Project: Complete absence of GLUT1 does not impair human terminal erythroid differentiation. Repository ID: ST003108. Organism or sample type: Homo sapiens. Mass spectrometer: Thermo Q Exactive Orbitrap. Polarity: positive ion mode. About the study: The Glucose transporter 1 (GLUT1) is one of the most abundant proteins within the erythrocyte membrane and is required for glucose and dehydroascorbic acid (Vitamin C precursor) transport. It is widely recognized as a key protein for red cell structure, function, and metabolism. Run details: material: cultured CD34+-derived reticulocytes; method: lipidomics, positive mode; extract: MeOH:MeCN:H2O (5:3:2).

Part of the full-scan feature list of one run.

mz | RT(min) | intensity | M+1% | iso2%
493.408 | 3.85 | 3.5e4 | - | -
410.326 | 3.85 | 3.0e4 | - | -
299.185 | 3.85 | 2.9e4 | - | -
254.175 | 3.85 | 2.8e4 | - | -
284.972 | 3.87 | 1.8e5 | - | -
169.086 | 3.87 | 1.5e5 | - | -
420.246 | 3.87 | 1.2e5 | - | -
170.173 | 3.87 | 1.0e5 | - | -
202.969 | 3.87 | 7.1e4 | - | -
193.122 | 3.87 | 6.5e4 | - | -
186.995 | 3.87 | 5.9e4 | - | -
341.196 | 3.87 | 4.7e4 | - | -
281.175 | 3.87 | 4.2e4 | - | -
661.357 | 3.87 | 4.2e4 | - | -
538.317 | 3.87 | 4.2e4 | - | -
433.005 | 3.87 | 4.2e4 | - | -
366.976 | 3.87 | 4.0e4 | - | -
464.953 | 3.87 | 3.8e4 | - | -
257.139 | 3.87 | 3.6e4 | - | -
288.253 | 3.87 | 3.4e4 | - | -
546.955 | 3.87 | 3.4e4 | - | -
323.185 | 3.87 | 3.4e4 | - | -
309.206 | 3.87 | 3.0e4 | - | -
316.175 | 3.87 | 3.0e4 | - | -
225.185 | 3.87 | 2.8e4 | - | -
180.138 | 3.87 | 2.8e4 | - | -
193.159 | 3.87 | 2.5e4 | - | -
270.170 | 3.87 | 2.2e4 | - | -
179.107 | 3.89 | 7.1e4 | - | -
448.978 | 3.89 | 5.4e4 | - | -
239.201 | 3.89 | 2.6e4 | - | -
207.102 | 3.89 | 2.5e4 | - | -
394.347 | 3.89 | 2.5e4 | - | -
244.154 | 3.89 | 2.4e4 | - | -
147.117 | 3.89 | 2.4e4 | - | -
223.097 | 3.91 | 4.5e4 | - | -
209.113 | 3.91 | 4.3e4 | - | -
151.075 | 3.91 | 3.0e4 | - | -
358.220 | 3.91 | 2.9e4 | - | -
161.132 | 3.91 | 2.8e4 | - | -
265.216 | 3.91 | 2.8e4 | - | -
314.147 | 3.91 | 2.6e4 | - | -
184.170 | 3.94 | 9.4e4 | - | -
430.259 | 3.94 | 6.3e4 | - | -
376.232 | 3.94 | 5.1e4 | - | -
239.164 | 3.94 | 4.0e4 | - | -
169.122 | 3.94 | 3.7e4 | - | -
179.143 | 3.94 | 3.2e4 | - | -
243.123 | 3.94 | 3.2e4 | - | -
219.174 | 3.94 | 2.9e4 | - | -
486.276 | 3.96 | 7.3e4 | - | -
271.154 | 3.96 | 3.7e4 | - | -
142.142 | 3.96 | 3.6e4 | - | -
243.159 | 3.96 | 3.1e4 | - | -
215.164 | 3.96 | 3.0e4 | - | -
467.243 | 3.96 | 2.9e4 | - | -
181.122 | 3.98 | 7.2e4 | - | -
720.410 | 3.98 | 5.2e4 | - | -
198.185 | 3.98 | 4.5e4 | - | -
526.281 | 3.98 | 4.1e4 | - | -
295.227 | 3.98 | 3.7e4 | - | -
149.096 | 3.98 | 3.5e4 | - | -
241.222 | 3.98 | 2.6e4 | - | -
461.289 | 4.00 | 1.6e5 | - | -
527.320 | 4.00 | 1.1e5 | - | -
450.248 | 4.00 | 4.2e4 | - | -
530.982 | 4.00 | 4.0e4 | - | -
235.169 | 4.00 | 4.0e4 | - | -
570.456 | 4.00 | 2.7e4 | - | -
342.178 | 4.00 | 2.6e4 | - | -
177.091 | 4.02 | 3.5e4 | - | -
413.192 | 4.02 | 2.9e4 | - | -
302.196 | 4.04 | 2.6e4 | - | -
268.154 | 4.04 | 2.3e4 | - | -
185.117 | 4.07 | 5.3e4 | - | -
183.138 | 4.07 | 3.2e4 | - | -
131.163 | 4.09 | 6.6e4 | - | -
201.112 | 4.09 | 4.5e4 | - | -
295.154 | 4.09 | 3.3e4 | - | -
139.039 | 4.09 | 2.6e4 | - | -
512.415 | 4.09 | 2.6e4 | - | -
401.195 | 4.09 | 2.5e4 | - | -
431.243 | 4.11 | 1.6e5 | - | -
285.298 | 4.11 | 1.4e5 | - | -
192.110 | 4.11 | 1.0e5 | - | -
574.316 | 4.11 | 9.1e4 | - | -
660.353 | 4.11 | 8.7e4 | - | -
419.226 | 4.11 | 8.1e4 | - | -
274.274 | 4.11 | 6.3e4 | - | -
141.091 | 4.11 | 6.2e4 | - | -
229.144 | 4.11 | 6.1e4 | - | -
157.086 | 4.11 | 4.1e4 | - | -
643.346 | 4.11 | 4.0e4 | - | -
167.070 | 4.11 | 3.3e4 | - | -
454.235 | 4.11 | 2.9e4 | - | -
396.175 | 4.11 | 2.6e4 | - | -
198.113 | 4.11 | 2.6e4 | - | -
721.413 | 4.11 | 2.6e4 | - | -
252.131 | 4.11 | 2.5e4 | - | -
311.222 | 4.11 | 2.4e4 | - | -
441.188 | 4.11 | 2.4e4 | - | -
259.154 | 4.11 | 2.2e4 | - | -
239.225 | 4.13 | 8.7e4 | - | -
156.158 | 4.13 | 7.8e4 | - | -
267.159 | 4.13 | 6.8e4 | - | -
239.128 | 4.13 | 5.5e4 | - | -
490.316 | 4.13 | 5.0e4 | - | -
170.165 | 4.13 | 4.9e4 | - | -
493.258 | 4.13 | 3.9e4 | - | -
249.185 | 4.13 | 3.6e4 | - | -
306.155 | 4.13 | 3.4e4 | - | -
734.389 | 4.13 | 3.2e4 | - | -
430.244 | 4.13 | 3.1e4 | - | -
281.138 | 4.13 | 3.0e4 | - | -
285.206 | 4.13 | 2.9e4 | - | -
399.249 | 4.13 | 2.8e4 | - | -
404.228 | 4.13 | 2.6e4 | - | -
132.143 | 4.13 | 2.4e4 | - | -
412.188 | 4.15 | 9.4e4 | - | -
357.279 | 4.15 | 7.1e4 | - | -
252.168 | 4.15 | 7.0e4 | - | -
205.004 | 4.15 | 4.9e4 | - | -
401.232 | 4.15 | 3.4e4 | - | -
387.180 | 4.15 | 3.4e4 | - | -
205.122 | 4.15 | 3.2e4 | - | -
502.235 | 4.15 | 3.0e4 | - | -
189.091 | 4.15 | 2.9e4 | - | -
327.180 | 4.15 | 2.8e4 | - | -
210.113 | 4.15 | 2.7e4 | - | -
283.175 | 4.15 | 2.5e4 | - | -
401.159 | 4.15 | 2.4e4 | - | -
158.118 | 4.15 | 2.4e4 | - | -
363.253 | 4.17 | 3.9e4 | - | -
394.180 | 4.20 | 7.3e4 | - | -
297.170 | 4.20 | 4.2e4 | - | -
248.035 | 4.20 | 3.9e4 | - | -
414.185 | 4.20 | 3.2e4 | - | -
231.159 | 4.20 | 3.0e4 | - | -
211.169 | 4.20 | 2.8e4 | - | -
237.221 | 4.20 | 2.7e4 | - | -
176.983 | 4.20 | 2.7e4 | - | -
416.155 | 4.20 | 2.4e4 | - | -
283.117 | 4.20 | 2.2e4 | - | -
209.109 | 4.20 | 2.2e4 | - | -
239.106 | 4.22 | 1.3e5 | - | -
438.275 | 4.22 | 6.9e4 | - | -
432.246 | 4.22 | 3.9e4 | - | -
346.186 | 4.22 | 3.0e4 | - | -
277.285 | 4.22 | 2.2e4 | - | -
237.149 | 4.24 | 4.1e4 | - | -
762.457 | 4.26 | 2.6e4 | - | -
221.117 | 4.28 | 4.9e4 | - | -
181.170 | 4.28 | 3.8e4 | - | -
301.165 | 4.28 | 3.3e4 | - | -
471.214 | 4.28 | 2.7e4 | - | -
467.243 | 4.28 | 2.7e4 | - | -
376.187 | 4.28 | 2.6e4 | - | -
183.113 | 4.28 | 2.4e4 | - | -
161.096 | 4.30 | 9.5e4 | - | -
449.273 | 4.30 | 5.4e4 | - | -
199.097 | 4.30 | 4.4e4 | - | -
304.175 | 4.30 | 4.1e4 | - | -
575.320 | 4.30 | 3.9e4 | - | -
221.154 | 4.30 | 3.7e4 | - | -
233.154 | 4.30 | 3.1e4 | - | -
422.254 | 4.30 | 2.7e4 | - | -
355.284 | 4.30 | 2.6e4 | - | -
263.237 | 4.30 | 2.5e4 | - | -
499.246 | 4.30 | 2.3e4 | - | -
523.093 | 4.30 | 2.3e4 | - | -
185.081 | 4.33 | 3.6e4 | - | -
502.374 | 4.33 | 2.4e4 | - | -
269.175 | 4.35 | 4.4e4 | - | -
219.138 | 4.35 | 3.8e4 | - | -
299.149 | 4.35 | 3.2e4 | - | -
394.243 | 4.35 | 3.2e4 | - | -
254.139 | 4.35 | 3.1e4 | - | -
353.341 | 4.35 | 3.0e4 | - | -
140.107 | 4.35 | 2.4e4 | - | -
186.995 | 4.37 | 6.1e4 | - | -
274.165 | 4.37 | 5.0e4 | - | -
429.240 | 4.37 | 4.7e4 | - | -
223.133 | 4.37 | 4.5e4 | - | -
255.123 | 4.37 | 3.4e4 | - | -
278.160 | 4.37 | 3.2e4 | - | -
226.180 | 4.37 | 3.2e4 | - | -
218.943 | 4.37 | 2.9e4 | - | -
159.042 | 4.37 | 2.7e4 | - | -
379.131 | 4.37 | 2.7e4 | - | -
147.117 | 4.37 | 2.4e4 | - | -
498.249 | 4.37 | 2.2e4 | - | -
197.128 | 4.37 | 2.2e4 | - | -
209.201 | 4.39 | 8.5e4 | - | -
202.092 | 4.39 | 6.5e4 | - | -
166.086 | 4.39 | 4.6e4 | - | -
295.190 | 4.39 | 3.4e4 | - | -
187.097 | 4.39 | 3.3e4 | - | -
245.056 | 4.39 | 3.2e4 | - | -
163.148 | 4.39 | 3.2e4 | - | -
211.096 | 4.39 | 3.2e4 | - | -
